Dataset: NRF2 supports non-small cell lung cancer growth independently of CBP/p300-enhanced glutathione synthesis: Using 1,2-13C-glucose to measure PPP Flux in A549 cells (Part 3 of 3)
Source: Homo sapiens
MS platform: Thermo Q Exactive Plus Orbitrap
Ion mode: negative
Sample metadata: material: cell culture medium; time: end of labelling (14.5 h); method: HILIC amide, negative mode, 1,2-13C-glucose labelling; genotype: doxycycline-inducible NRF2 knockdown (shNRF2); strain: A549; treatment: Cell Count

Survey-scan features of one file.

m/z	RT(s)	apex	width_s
293.176	24	1.1e5	35
173.957	24	1.0e5	18
174.954	24	7.1e4	7
130.991	24	1.1e6	2
129.990	24	1.1e5	33
156.990	25	8.6e5	37
172.957	25	7.7e5	45
249.100	25	5.0e5	6
135.944	25	1.3e5	47
248.948	25	8.9e4	2
237.950	25	8.4e4	8
115.039	25	4.0e5	31
248.937	25	7.6e4	2
169.876	26	2.2e5	3
132.922	26	9.9e4	7
158.126	26	7.5e4	8
119.016	26	1.1e6	42
136.890	26	1.5e5	3
217.011	26	1.4e5	9
298.060	26	1.1e5	19
130.991	26	1.1e6	4
327.086	26	1.1e5	7
369.097	26	8.1e4	13
130.094	26	7.1e4	5
135.970	26	1.2e6	11
248.998	27	1.0e5	21
146.907	27	1.2e5	4
121.943	27	1.2e5	27
346.260	27	8.2e4	16
112.984	27	6.0e5	23
248.846	27	5.2e5	6
66.017	27	1.7e5	14
121.013	27	6.9e4	21
101.059	27	6.4e5	4
134.893	28	4.6e5	20
118.029	28	1.6e5	8
348.042	29	1.1e5	29
169.876	29	1.9e5	3
94.028	29	7.8e4	2
314.995	30	8.4e4	28
288.909	30	7.6e4	9
249.100	30	5.0e5	5
328.071	30	1.1e5	8
197.092	30	9.6e4	34
113.034	30	7.4e4	14
130.991	30	1.0e6	1
144.040	30	7.2e4	13
73.028	31	7.4e5	97
604.851	31	1.0e5	3
297.957	31	7.3e4	18
127.000	32	8.6e5	2
249.002	32	8.5e4	6
248.941	32	6.9e4	2
248.846	32	4.9e5	4
146.907	32	1.2e5	3
130.991	33	1.1e6	3
242.176	33	9.3e4	5
140.985	33	3.0e5	19
169.876	33	1.9e5	4
157.005	33	8.5e4	10
249.100	34	4.9e5	5
248.948	34	9.7e4	9
91.029	35	7.7e5	70
142.040	35	7.0e4	9
154.946	35	1.5e5	18
117.054	35	7.3e4	6
248.944	35	7.0e4	3
120.037	35	1.1e5	24
140.985	36	3.3e5	11
60.019	36	1.9e5	3
227.165	36	1.1e5	6
217.011	36	1.3e5	15
130.991	36	1.0e6	3
112.985	36	5.4e5	2
148.969	36	1.5e5	21
248.846	37	5.1e5	5
60.001	37	1.6e5	4
146.907	37	1.2e5	3
397.108	37	1.1e5	2
119.034	37	1.6e6	5
210.931	37	2.3e5	43
169.876	37	1.9e5	3
119.034	37	1.5e6	1
60.019	37	2.7e5	2
460.104	37	8.8e4	3
289.087	37	8.1e4	2
69.008	38	5.8e5	18
121.029	38	4.4e5	3
248.994	38	1.4e5	31
130.991	39	8.8e5	1
305.082	39	4.8e5	3
256.961	39	9.3e4	19
248.952	40	1.5e5	26
249.100	40	5.3e5	6
115.039	40	3.5e5	21
173.003	40	1.6e5	44
138.018	40	1.5e5	3
126.055	40	7.1e4	5
60.031	41	1.5e5	6
135.044	41	1.1e5	3
157.993	41	7.3e4	7
130.991	41	1.0e6	2
235.953	41	8.7e5	43
116.024	41	1.4e5	22
60.014	41	1.0e5	7
562.873	41	7.8e4	2
248.956	41	3.0e5	41
119.946	41	2.9e5	41
173.117	42	7.0e4	16
213.055	42	4.7e5	3
266.078	42	7.3e4	11
208.934	42	5.8e5	44
248.846	42	4.8e5	6
85.998	42	1.8e5	1
146.907	42	1.2e5	4
72.008	42	8.1e4	5
135.970	43	1.1e6	8
158.988	43	8.2e4	31
142.040	43	7.2e4	6
121.029	43	3.7e5	2
248.998	44	1.0e5	6
119.034	44	1.6e6	13
248.944	44	6.8e4	2
166.022	44	1.5e5	43
225.149	45	7.0e4	3
130.991	45	1.1e6	2
169.876	45	1.8e5	2
299.006	45	7.2e4	6
162.939	45	1.1e5	23
295.085	45	1.0e5	1
249.100	46	5.2e5	7
60.019	46	2.1e5	2
286.912	46	1.2e5	26
178.842	46	8.3e4	18
135.970	46	1.1e6	4
232.924	46	2.0e5	44
248.994	46	1.6e5	8
169.876	47	1.7e5	1
248.998	47	8.7e4	3
130.991	47	1.0e6	2
135.970	48	1.1e6	1
141.923	48	7.5e4	4
273.127	48	5.0e5	4
169.876	48	2.0e5	2
211.170	48	7.4e4	4
331.032	48	7.2e4	8
85.998	49	2.0e5	8
105.959	49	5.4e5	3
122.024	49	4.7e5	3
572.432	49	6.8e4	2
98.948	49	4.8e5	3
321.210	49	3.0e5	3
473.282	49	2.6e5	3
100.945	49	1.5e5	3
421.226	49	8.8e4	4
465.305	49	7.5e4	2
307.195	49	1.3e5	3
125.899	49	7.3e4	2
279.164	50	1.7e5	3
353.200	50	1.1e5	3
337.205	50	9.6e4	4
309.174	50	1.8e5	4
350.125	50	1.6e5	3
439.113	50	1.2e5	3
407.187	50	7.1e4	3
259.955	51	2.5e5	3
294.982	51	1.0e5	6
504.044	51	9.9e4	2
348.869	51	8.8e4	4
339.200	51	1.2e6	3
96.959	51	1.2e5	4
301.051	51	7.1e4	6
103.039	51	6.9e4	5
188.985	51	1.1e5	3
248.998	51	9.9e4	7
196.853	51	8.9e4	5
355.020	51	7.9e4	4
305.010	51	7.8e4	5
276.033	51	7.5e4	2
397.227	51	7.4e4	3
134.893	51	9.8e5	4
279.127	51	1.5e5	3
337.029	51	7.9e4	3
393.172	51	7.5e4	3
268.094	51	7.0e4	10
248.847	52	4.5e5	4
226.994	52	7.7e4	4
294.063	52	6.9e4	3
319.231	52	1.5e5	3
426.967	52	7.0e4	3
187.006	52	5.4e5	3
172.990	52	1.8e5	2
601.533	52	1.2e5	4
194.988	52	9.7e4	3
341.160	52	8.6e4	3
132.899	52	7.3e4	7
365.139	52	6.9e4	3
158.974	53	3.2e5	2
140.985	53	3.1e5	8
305.023	53	1.0e5	5
273.016	53	1.0e5	5
291.007	53	7.8e4	5
137.891	53	6.8e4	2
100.932	53	3.9e5	3
321.174	53	2.8e5	3
305.215	53	2.0e5	3
137.966	53	1.7e5	4
241.010	53	1.3e5	5
134.864	53	1.3e5	4
281.143	53	1.3e5	3
115.919	53	9.8e4	7
62.003	53	9.2e4	5
183.004	53	7.6e4	3
277.184	53	7.4e4	2
136.973	53	7.3e4	4
291.200	53	9.6e4	4
146.986	53	7.6e4	3
91.021	54	8.1e5	1
192.883	54	3.9e5	4
250.144	54	3.5e5	3
377.282	54	1.4e5	3
336.073	54	7.1e4	2
249.100	54	4.7e5	5
519.405	54	4.2e5	3
346.177	54	1.1e5	3
259.936	54	9.9e4	4
545.457	54	9.1e4	3
369.878	54	7.8e4	3
77.258	54	7.8e4	3
213.014	54	7.7e4	3
655.122	54	7.0e4	3
529.462	54	1.1e6	3
564.344	54	9.0e5	3
681.296	54	4.7e5	3
190.883	54	3.8e5	4
167.836	54	3.1e5	11
349.251	54	2.7e5	2
376.286	54	2.6e5	3
479.374	54	2.2e5	3
605.479	54	1.7e5	2
148.905	54	1.3e5	6
447.134	54	1.3e5	3
431.139	54	1.0e5	5
699.130	54	9.9e4	3
508.282	54	9.8e4	2
415.853	54	9.4e4	2
236.096	54	8.6e4	2
341.270	54	8.4e4	4
162.981	54	6.8e4	4
533.421	54	2.1e5	3
280.945	54	1.6e5	3
128.009	54	1.1e5	7
699.290	54	9.9e4	3
543.442	54	7.2e4	3
144.991	55	1.4e5	2
516.406	55	1.3e5	2
417.337	55	8.8e4	3
655.159	55	8.4e4	2
595.101	55	6.9e4	2
257.939	55	2.6e5	3
678.297	55	2.3e5	2
595.542	55	2.2e5	2
213.963	55	2.0e5	4
581.140	55	8.9e4	2
593.122	55	8.0e4	2
481.266	55	7.3e4	1
162.902	55	7.1e4	3
359.295	55	4.7e5	3
146.907	55	3.0e5	4
698.287	55	2.3e5	4
367.358	55	2.1e5	3
489.395	55	1.9e5	3
325.311	55	1.8e5	4
200.998	55	1.2e5	7
159.065	55	1.1e5	8
145.050	55	9.1e4	7
381.374	55	7.9e4	3
339.327	55	8.7e5	3
511.276	55	1.8e5	3
225.080	55	1.7e5	6
363.184	55	1.4e5	5
467.214	55	1.3e5	2
562.874	55	1.1e5	3
445.085	55	1.1e5	3
337.311	55	1.0e5	2
523.080	55	1.0e5	3
360.193	55	9.8e4	2
471.173	55	9.8e4	2
242.055	55	9.6e4	2
120.015	55	9.5e4	4
226.061	55	9.3e4	3
507.121	55	7.3e4	1
384.822	55	6.9e4	1
225.061	56	1.1e6	4
166.039	56	8.2e5	4
527.235	56	4.0e5	2
169.833	56	3.6e5	9
388.816	56	2.6e5	2
386.819	56	2.1e5	2
171.065	56	1.9e5	20
513.219	56	1.9e5	3
423.311	56	1.5e5	3
173.117	56	1.3e5	3
425.306	56	1.3e5	2
353.342	56	1.1e5	3
494.957	56	1.0e5	3
655.421	56	9.3e4	3
321.220	56	9.0e4	2
155.873	56	7.9e4	4
354.855	56	2.0e5	3
390.813	56	1.3e5	2
197.962	56	1.3e5	2
253.074	56	1.2e5	26
356.852	56	1.1e5	2
311.295	56	1.5e6	3
388.155	56	1.2e6	2
343.170	56	5.6e5	3
297.280	56	5.4e5	3
248.846	56	5.2e5	8
351.185	56	5.1e5	3
235.064	56	3.4e5	3
264.160	56	2.1e5	2
521.083	56	2.0e5	4
352.858	56	2.0e5	2
92.994	56	1.4e5	4
275.165	56	1.4e5	3
217.011	56	1.4e5	10
309.280	56	1.3e5	3
227.058	56	1.2e5	3
348.954	56	1.1e5	1
387.097	56	1.0e5	2
428.873	56	1.0e5	2
358.993	56	1.0e5	6
581.049	56	9.7e4	5
357.149	56	9.3e4	2
419.051	56	8.7e4	2
350.861	56	7.2e4	2
68.994	56	7.0e5	3
149.008	56	6.7e5	4
239.129	56	6.6e5	3
369.301	56	3.6e5	3
286.951	56	1.2e5	2
197.154	56	1.1e5	13
255.026	56	8.4e4	3
315.075	57	1.6e6	4
157.122	57	1.2e6	4
233.154	57	9.6e5	3
329.269	57	5.2e5	3
390.240	57	3.6e5	3
448.064	57	3.4e5	4
277.166	57	3.3e5	3
567.535	57	3.1e5	2
381.195	57	2.7e5	3
326.270	57	2.2e5	4
171.831	57	1.9e5	11
74.989	57	1.8e5	5
195.138	57	1.6e5	3
327.254	57	1.2e5	2
365.236	57	1.2e5	2
451.151	57	1.1e5	2
242.176	57	1.3e6	3
126.904	57	1.1e6	3
389.076	57	3.9e5	3
417.322	57	3.9e5	3
93.000	57	3.0e5	3
70.816	57	3.0e5	3
449.061	57	2.8e5	4
316.074	57	2.6e5	2
431.032	57	2.1e5	3
95.980	57	1.6e5	3
285.011	57	1.5e5	4
93.018	57	1.4e5	4
176.997	57	1.3e5	5
295.264	57	1.2e5	6
589.516	57	1.0e5	2
473.385	57	1.0e5	2
209.012	57	9.0e4	4
185.081	57	8.6e4	8
488.238	57	1.0e6	3
658.517	57	8.8e5	2
301.238	57	4.6e5	3
259.813	57	3.0e5	3
167.019	57	2.8e5	2
399.323	57	2.3e5	3
211.133	57	2.2e5	4
482.783	57	2.1e5	2
421.299	57	2.0e5	2
345.032	57	1.8e5	2
337.187	57	1.8e5	2
433.066	57	1.7e5	5
286.990	57	1.4e5	2
439.265	57	1.4e5	2
270.995	57	1.3e5	4
371.066	58	1.7e6	3
447.064	58	1.1e6	4
417.251	58	5.3e5	3
539.504	58	3.7e5	2
357.014	58	3.1e5	3
351.251	58	2.7e5	3
471.943	58	2.7e5	7
